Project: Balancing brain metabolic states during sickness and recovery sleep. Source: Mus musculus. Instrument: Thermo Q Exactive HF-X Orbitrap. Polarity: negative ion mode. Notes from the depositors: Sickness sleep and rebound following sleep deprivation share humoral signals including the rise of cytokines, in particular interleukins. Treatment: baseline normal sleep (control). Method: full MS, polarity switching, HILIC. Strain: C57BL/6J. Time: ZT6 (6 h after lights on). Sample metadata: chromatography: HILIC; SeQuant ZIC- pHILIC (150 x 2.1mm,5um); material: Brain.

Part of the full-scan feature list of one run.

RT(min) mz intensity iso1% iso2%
3.37 135.0675 1.8e5 - -
3.37 202.0733 1.7e5 - -
3.37 162.0784 1.6e5 - -
3.37 161.0831 1.5e5 - -
3.37 213.0892 1.5e5 - -
3.37 200.0940 1.5e5 - -
3.37 121.0406 1.5e5 - -
3.37 148.0627 1.4e5 - -
3.37 160.0515 1.4e5 - -
3.37 225.0893 1.3e5 - -
3.39 87.0450 3.7e6 - -
3.39 73.0294 2.4e6 - -
3.40 93.0345 4.0e6 - -
3.40 138.0195 3.7e6 - -
3.40 89.0243 2.4e6 - -
3.40 166.9935 9.6e5 - -
3.40 85.0294 8.2e5 - -
3.40 163.0624 5.1e5 - -
3.40 90.0097 1.5e5 - -
3.46 87.0450 3.9e6 - -
3.46 75.0087 9.5e5 - -
3.48 377.0405 9.7e5 - -
3.50 255.2328 3.4e6 - -
3.50 96.9695 1.1e6 - -
3.52 93.0345 4.0e6 - -
3.52 138.0195 3.8e6 - -
3.52 129.0920 2.7e6 - -
3.52 171.1389 1.7e6 - -
3.59 96.9695 1.1e6 - -
3.59 166.9935 9.8e5 - -
3.59 139.0163 1.4e5 - -
3.63 174.9565 1.9e5 - -
3.65 93.0345 4.0e6 - -
3.65 76.9699 5.9e5 - -
3.67 85.0294 8.3e5 - -
3.69 109.0406 1.2e6 - -
3.71 223.1186 6.9e5 12 -
3.71 107.0362 6.5e5 - -
3.71 132.0565 5.4e5 - -
3.71 121.0518 2.7e5 - -
3.71 94.9901 2.3e5 - -
3.71 157.0519 1.5e5 - -
3.73 95.9801 6.3e5 - -
3.75 91.0300 7.3e5 - -
3.75 163.0623 4.2e5 - -
3.75 111.0562 3.7e5 - -
3.75 148.0515 3.5e5 - -
3.75 150.0671 3.0e5 - -
3.75 81.0457 2.7e5 - -
3.75 130.0409 2.4e5 - -
3.75 138.0671 2.0e5 - -
3.75 186.0784 1.9e5 - -
3.75 175.0624 1.7e5 - -
3.75 131.0361 1.5e5 - -
3.75 177.0780 1.4e5 - -
3.75 149.0467 1.4e5 - -
3.78 94.9901 2.4e5 - -
3.78 162.0672 1.6e5 - -
3.84 85.0294 8.5e5 - -
3.86 133.0518 2.3e5 - -
3.86 174.9564 1.7e5 - -
3.86 147.0674 1.6e5 - -
3.88 93.0345 4.0e6 - -
3.88 239.0437 1.4e6 7 8
3.88 166.9935 1.1e6 - -
3.90 417.1166 4.3e5 17 -
3.90 276.9313 2.4e5 - -
3.94 68.0141 2.1e5 - -
3.96 93.0012 8.3e5 - -
3.97 143.1076 3.5e6 - -
3.97 171.1389 1.7e6 - -
3.97 102.0559 6.1e5 - -
3.97 336.8982 2.4e5 25 -
3.99 194.9057 6.0e5 - -
3.99 198.9542 3.7e5 - -
3.99 116.0796 3.6e5 - -
3.99 94.9900 2.3e5 - -
4.03 258.9208 3.3e5 - -
4.07 85.0294 7.9e5 - -
4.07 95.9800 6.5e5 - -
4.09 93.0345 3.8e6 - -
4.15 106.0409 3.1e6 - -
4.15 119.0348 1.8e5 - -
4.15 174.9565 1.4e5 - -
4.16 138.0195 3.6e6 - -
4.16 143.1076 3.3e6 - -
4.16 255.2329 3.1e6 - -
4.16 95.9801 6.3e5 - -
4.16 76.9700 6.0e5 - -
4.22 83.0250 1.3e6 - -
4.22 84.0090 1.0e6 - -
4.22 91.0300 6.7e5 - -
4.22 82.0410 5.8e5 - -
4.22 136.0514 4.1e5 - -
4.22 172.9577 4.0e5 - -
4.22 145.0519 3.4e5 - -
4.22 148.0515 3.1e5 - -
4.22 111.0563 2.8e5 - -
4.22 107.0443 2.8e5 15 -
4.22 81.0457 2.5e5 - -
